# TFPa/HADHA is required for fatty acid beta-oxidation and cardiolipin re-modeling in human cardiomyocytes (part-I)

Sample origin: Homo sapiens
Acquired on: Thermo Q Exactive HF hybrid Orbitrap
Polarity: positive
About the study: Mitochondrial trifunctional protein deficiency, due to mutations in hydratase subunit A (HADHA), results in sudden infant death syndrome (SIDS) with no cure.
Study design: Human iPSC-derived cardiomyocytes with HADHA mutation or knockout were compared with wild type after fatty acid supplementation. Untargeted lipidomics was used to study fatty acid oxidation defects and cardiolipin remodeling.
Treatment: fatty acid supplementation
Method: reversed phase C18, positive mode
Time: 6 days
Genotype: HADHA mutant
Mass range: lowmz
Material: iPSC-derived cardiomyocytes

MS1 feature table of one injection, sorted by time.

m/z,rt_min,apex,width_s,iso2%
1002.8484,10.41,2.1e6,5,32
979.8433,10.41,2.8e5,5,-
1046.9096,10.41,2.4e5,2,-
922.7342,10.41,3.7e5,6,-
1007.8033,10.41,3.6e5,4,-
908.7652,10.41,3.5e5,9,-
963.7154,10.41,3.1e5,6,-
129.1022,10.42,7.9e5,133,-
214.0329,10.43,1.7e5,5,-
279.1523,10.44,7.1e5,7,-
1008.8067,10.44,3.3e5,5,-
239.2247,10.44,1.9e5,2,-
943.8505,10.44,1.8e5,6,-
750.5584,10.44,1.8e5,4,-
907.7625,10.45,1.5e6,10,-
369.3515,10.45,8.7e5,5,-
981.7875,10.45,6.1e5,6,-
772.6812,10.45,3.6e5,4,-
353.2517,10.45,2.8e5,11,-
415.2117,10.45,2.7e5,3,-
718.6499,10.45,2.6e5,2,-
692.6341,10.45,2.6e5,4,-
780.7435,10.45,1.7e5,4,-
964.8301,10.45,1.6e5,3,-
214.0705,10.46,2.7e5,3,-
130.1533,10.46,2.7e5,5,-
226.9512,10.48,3.5e5,16,-
304.2122,10.48,3.0e5,4,-
269.2262,10.49,3.1e5,5,-
413.2661,10.49,1.5e6,8,-
167.0338,10.49,6.2e5,57,-
130.1639,10.49,4.1e5,11,-
121.0284,10.49,3.5e5,17,-
338.3417,10.49,2.2e5,6,-
432.2381,10.49,2.0e5,6,-
493.4082,10.50,4.7e5,13,-
371.3154,10.50,2.0e5,2,-
435.3217,10.50,1.9e5,3,-
836.7703,10.51,8.4e5,4,21
863.7888,10.51,7.0e5,5,-
216.9227,10.51,4.0e5,15,-
867.7412,10.51,2.9e5,6,-
810.7544,10.51,2.6e5,4,-
213.1909,10.51,2.6e5,10,-
210.0842,10.51,2.3e5,8,-
579.2927,10.51,2.2e5,4,-
750.5578,10.51,2.1e5,5,-
415.2115,10.51,2.1e5,7,-
663.4538,10.51,2.0e5,8,-
317.1147,10.51,2.9e5,10,-
841.7254,10.51,2.3e5,4,-
218.9197,10.52,1.7e5,8,-
279.1450,10.53,4.0e5,52,-
214.0738,10.53,3.7e5,10,-
130.1647,10.53,3.0e5,16,-
130.1530,10.53,1.9e5,2,-
1016.7483,10.54,1.6e5,8,-
862.7858,10.54,1.1e6,6,-
948.7487,10.54,3.3e5,8,-
864.7927,10.54,2.5e5,6,-
1008.8942,10.54,1.9e5,5,-
994.8775,10.54,1.8e5,2,-
889.8052,10.55,4.9e5,7,-
974.7630,10.55,2.4e5,4,-
304.2090,10.56,2.8e5,3,-
711.7057,10.56,1.8e5,2,-
996.8952,10.57,1.8e6,13,27
1010.9108,10.57,1.1e6,8,26
1036.9253,10.57,6.6e5,5,30
969.8656,10.57,1.8e5,2,-
893.7570,10.57,1.7e5,7,-
1054.8787,10.57,1.6e5,3,-
903.8113,10.57,1.5e6,4,-
1022.9107,10.57,9.2e5,5,30
888.8009,10.57,7.6e5,6,-
947.7452,10.57,5.2e5,11,-
982.8775,10.57,4.2e5,11,-
877.7955,10.57,4.1e5,5,-
973.7608,10.57,3.3e5,6,-
231.7000,10.57,2.8e5,5,-
908.7665,10.57,2.7e5,4,-
225.1962,10.57,2.7e5,5,-
480.3958,10.57,2.5e5,4,-
1028.8637,10.57,2.3e5,2,-
890.8086,10.57,2.1e5,5,-
130.1533,10.57,2.1e5,4,-
1015.7448,10.57,1.9e5,3,-
225.4473,10.57,1.9e5,3,-
419.3154,10.57,1.9e5,4,-
231.7071,10.57,1.8e5,8,-
231.9511,10.57,1.7e5,7,-
238.2040,10.57,1.7e5,4,-
214.1454,10.57,1.7e5,12,-
895.7144,10.57,1.7e5,4,-
881.8800,10.59,1.9e5,3,-
922.7345,10.59,2.3e5,5,-
213.2309,10.59,2.3e5,7,-
710.7022,10.60,3.4e5,6,-
214.0699,10.60,2.9e5,6,-
963.7147,10.60,2.6e5,2,-
